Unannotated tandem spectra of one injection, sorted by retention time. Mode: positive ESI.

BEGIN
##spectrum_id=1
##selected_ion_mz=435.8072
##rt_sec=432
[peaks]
232.130  100
240.113  100
177.109  92
240.150  89
85.092  86
188.107  86
329.186  86
147.120  81
271.134  81
427.299  78
352.244  76
424.262  70
434.259  70
133.088  62
196.977  59
285.276  59
245.157  57
377.236  54
END

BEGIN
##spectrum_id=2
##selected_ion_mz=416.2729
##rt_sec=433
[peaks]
416.273  100
324.195  37
413.766  36
156.024  31
307.177  29
376.049  29
414.276  29
281.097  28
414.762  26
339.294  22
233.068  21
250.197  21
178.132  21
177.120  20
295.196  20
277.191  19
378.412  18
349.215  16
END

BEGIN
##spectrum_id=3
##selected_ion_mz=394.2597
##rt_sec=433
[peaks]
394.260  100
329.159  28
288.155  23
391.781  23
188.091  19
219.021  19
133.085  19
196.067  19
391.752  19
89.073  18
205.197  18
199.028  17
89.043  16
253.179  16
283.185  15
392.759  15
311.183  14
309.202  13
END

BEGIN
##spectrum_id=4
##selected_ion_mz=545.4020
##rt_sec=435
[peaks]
545.400  100
184.075  18
317.248  18
157.098  17
405.782  17
287.030  16
113.133  15
453.104  14
213.123  11
267.939  10
294.870  10
533.507  9
542.195  9
393.169  8
467.261  8
515.226  8
537.914  8
530.380  8
END

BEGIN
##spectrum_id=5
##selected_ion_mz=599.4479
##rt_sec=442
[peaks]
599.451  100
147.125  12
191.146  11
422.246  10
189.094  10
83.085  9
597.307  9
256.849  8
578.676  8
286.114  8
581.463  8
284.200  7
301.288  7
394.992  7
379.277  7
473.308  7
523.423  7
276.101  6
END

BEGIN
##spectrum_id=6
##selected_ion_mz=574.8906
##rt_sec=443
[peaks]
145.146  100
426.241  94
178.100  91
362.093  88
419.215  88
528.300  88
566.866  88
343.338  85
133.087  82
382.203  82
298.163  79
89.058  76
375.215  76
408.975  76
175.096  73
233.068  73
384.730  73
428.324  73
END

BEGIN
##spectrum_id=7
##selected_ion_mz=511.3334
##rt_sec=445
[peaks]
511.335  100
89.060  19
299.293  12
508.855  10
188.104  10
501.353  9
177.114  9
100.122  8
509.365  8
399.274  8
406.256  8
419.219  8
222.147  7
396.232  7
445.107  7
124.081  7
133.084  7
134.090  7
END

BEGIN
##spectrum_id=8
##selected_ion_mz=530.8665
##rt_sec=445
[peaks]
530.871  100
522.357  75
99.116  62
315.226  50
406.184  46
528.877  46
89.060  43
126.134  43
107.069  37
287.149  37
386.775  37
395.103  37
406.762  37
457.311  37
111.113  36
131.073  36
457.102  36
519.893  36
END

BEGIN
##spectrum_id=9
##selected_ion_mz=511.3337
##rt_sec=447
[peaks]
511.332  100
460.306  20
466.837  19
232.136  16
509.335  16
500.858  15
471.876  14
377.282  14
229.103  13
500.350  13
133.085  12
196.218  12
227.129  12
371.272  12
493.426  12
117.088  12
292.966  12
325.204  12
END

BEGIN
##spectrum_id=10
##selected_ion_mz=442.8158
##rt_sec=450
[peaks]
99.116  100
307.173  98
85.109  93
361.327  89
89.061  84
333.181  82
330.185  73
188.098  67
151.096  62
377.223  62
133.087  60
289.163  58
431.258  56
329.191  53
385.237  53
424.827  53
440.413  49
437.248  47
END

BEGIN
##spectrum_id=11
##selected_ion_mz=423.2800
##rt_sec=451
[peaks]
423.281  100
177.106  20
359.176  18
159.103  17
173.059  17
221.139  17
89.063  16
134.088  15
421.272  14
187.149  14
420.777  14
91.076  13
201.072  13
271.040  12
404.759  11
362.194  11
330.239  10
254.146  9
END

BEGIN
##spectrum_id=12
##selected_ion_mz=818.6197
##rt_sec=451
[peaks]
818.620  100
177.112  44
255.271  33
221.134  30
353.219  30
311.267  26
547.362  25
721.504  25
738.963  25
801.394  24
303.131  23
777.242  23
85.103  23
127.149  23
133.082  23
803.619  23
745.678  21
775.754  21
END

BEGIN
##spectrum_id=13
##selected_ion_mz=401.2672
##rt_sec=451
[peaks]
401.271  100
97.100  37
362.183  34
144.073  31
399.268  30
331.181  29
325.142  28
382.415  28
399.337  28
233.070  23
355.235  23
297.193  22
352.388  22
384.767  22
397.024  21
399.197  20
336.833  16
321.064  15
END

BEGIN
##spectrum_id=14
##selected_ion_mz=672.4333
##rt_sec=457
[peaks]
672.435  100
669.957  24
377.242  17
670.932  16
199.095  13
281.965  13
191.131  12
529.285  11
604.495  11
606.392  11
221.139  11
333.152  11
293.057  10
608.841  10
287.142  10
636.409  9
670.529  9
443.281  9
END

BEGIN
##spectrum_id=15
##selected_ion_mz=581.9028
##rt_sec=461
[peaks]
581.909  100
377.208  49
177.112  42
494.709  39
221.142  31
85.109  29
89.058  29
353.205  28
98.108  27
573.900  26
579.385  25
347.164  24
463.254  24
570.310  24
232.129  23
579.924  23
312.308  23
472.360  23
END

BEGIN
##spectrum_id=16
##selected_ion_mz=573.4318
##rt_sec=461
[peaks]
573.436  100
540.857  16
570.865  13
177.112  11
493.410  11
243.843  10
272.111  10
463.408  10
540.361  10
571.284  10
570.361  9
265.088  9
133.081  9
195.064  9
131.073  8
141.164  8
239.148  8
288.923  8
END

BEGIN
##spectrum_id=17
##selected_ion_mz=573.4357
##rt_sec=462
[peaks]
573.429  100
551.031  13
107.073  11
568.339  10
540.848  9
541.355  9
427.717  8
245.134  8
557.421  8
558.310  8
200.018  7
570.380  7
548.323  7
552.813  7
314.991  6
277.100  5
563.365  5
571.411  5
END

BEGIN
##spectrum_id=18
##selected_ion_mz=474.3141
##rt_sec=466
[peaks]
474.312  100
419.234  32
251.046  31
210.115  29
471.334  27
178.115  25
464.828  25
97.102  24
309.268  24
278.259  24
89.061  23
91.078  22
430.767  22
472.366  22
131.075  21
177.112  20
351.201  19
313.308  19
END

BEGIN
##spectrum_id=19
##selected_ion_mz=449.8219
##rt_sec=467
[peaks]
328.317  100
441.336  89
89.080  73
391.181  70
166.091  68
221.225  64
329.686  64
369.294  64
321.133  59
378.218  57
406.766  57
441.311  55
175.132  52
225.251  48
327.210  48
447.290  48
284.956  45
133.082  43
END

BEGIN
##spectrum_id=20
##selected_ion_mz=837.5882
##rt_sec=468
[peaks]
837.590  100
717.511  13
833.682  11
833.631  10
649.553  10
834.682  9
834.387  9
208.140  8
481.269  8
263.152  7
717.141  7
745.830  7
744.320  7
579.255  6
815.262  6
835.636  6
614.412  5
658.941  5
END

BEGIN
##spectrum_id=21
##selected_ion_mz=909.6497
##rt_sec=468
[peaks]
909.651  100
795.487  21
840.589  18
383.254  17
453.342  17
555.383  17
617.338  17
853.595  17
905.702  17
460.797  16
907.441  16
635.972  16
728.513  15
184.903  14
256.074  14
551.350  14
585.421  14
907.483  14
END

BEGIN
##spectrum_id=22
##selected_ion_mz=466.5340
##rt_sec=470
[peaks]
466.536  100
383.328  12
351.182  11
259.241  11
423.288  10
270.310  9
464.357  8
433.910  7
173.154  7
384.276  6
462.697  6
END

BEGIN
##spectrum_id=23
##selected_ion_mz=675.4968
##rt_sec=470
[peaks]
675.501  100
672.507  28
641.967  17
673.507  17
671.963  15
595.700  13
673.870  11
298.892  10
673.209  10
673.333  10
593.359  10
631.430  10
671.508  10
594.349  9
551.331  9
592.298  9
614.604  9
432.297  8
END

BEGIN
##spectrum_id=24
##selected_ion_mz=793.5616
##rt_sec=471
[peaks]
793.564  100
115.077  20
176.133  20
529.313  20
673.496  20
524.358  19
505.353  18
99.083  17
702.647  17
427.303  17
606.595  17
173.154  16
429.285  15
115.109  14
231.208  13
752.997  13
291.206  13
330.244  13
END

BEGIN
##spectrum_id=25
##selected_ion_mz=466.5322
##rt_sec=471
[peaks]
466.536  100
383.325  17
137.131  16
214.247  16
220.870  16
464.396  16
322.673  13
309.205  12
384.293  12
449.382  9
END

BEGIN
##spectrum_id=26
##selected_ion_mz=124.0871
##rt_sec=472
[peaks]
124.087  100
105.956  8
END

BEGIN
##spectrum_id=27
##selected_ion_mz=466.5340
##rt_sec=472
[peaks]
466.538  100
270.321  24
423.783  23
398.861  18
209.116  15
449.391  14
243.281  12
282.819  11
219.160  11
377.174  10
451.399  10
383.302  8
464.272  7
END

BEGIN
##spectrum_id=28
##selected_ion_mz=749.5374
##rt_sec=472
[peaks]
749.542  100
629.450  25
177.065  22
648.429  22
366.362  20
239.084  18
417.338  17
746.705  17
630.475  17
669.547  16
746.960  16
265.106  15
746.581  15
660.432  15
683.309  15
647.446  14
631.462  13
702.511  13
END

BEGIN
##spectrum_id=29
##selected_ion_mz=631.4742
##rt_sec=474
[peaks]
631.476  100
365.086  13
551.328  11
373.186  10
621.404  10
287.062  10
387.803  9
391.100  9
295.069  9
445.238  9
531.574  8
628.341  8
215.125  7
254.290  7
314.301  6
554.466  6
623.187  6
303.826  6
END

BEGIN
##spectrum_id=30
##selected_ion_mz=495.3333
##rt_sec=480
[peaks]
495.337  100
115.077  35
447.306  27
173.146  24
115.116  23
431.842  21
81.030  18
493.554  17
429.210  15
476.414  15
367.795  14
162.909  14
116.991  13
118.948  12
355.220  10
END

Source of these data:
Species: Homo sapiens
Instrument: maXis
Preparation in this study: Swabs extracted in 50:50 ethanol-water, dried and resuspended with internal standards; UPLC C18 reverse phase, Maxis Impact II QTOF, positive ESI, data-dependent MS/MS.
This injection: method: reverse phase C18, positive ESI, Maxis Impact II; time: Week 7; clinical group: healthy; material: skin swab, upper back
Dataset: Lululemon clothes study
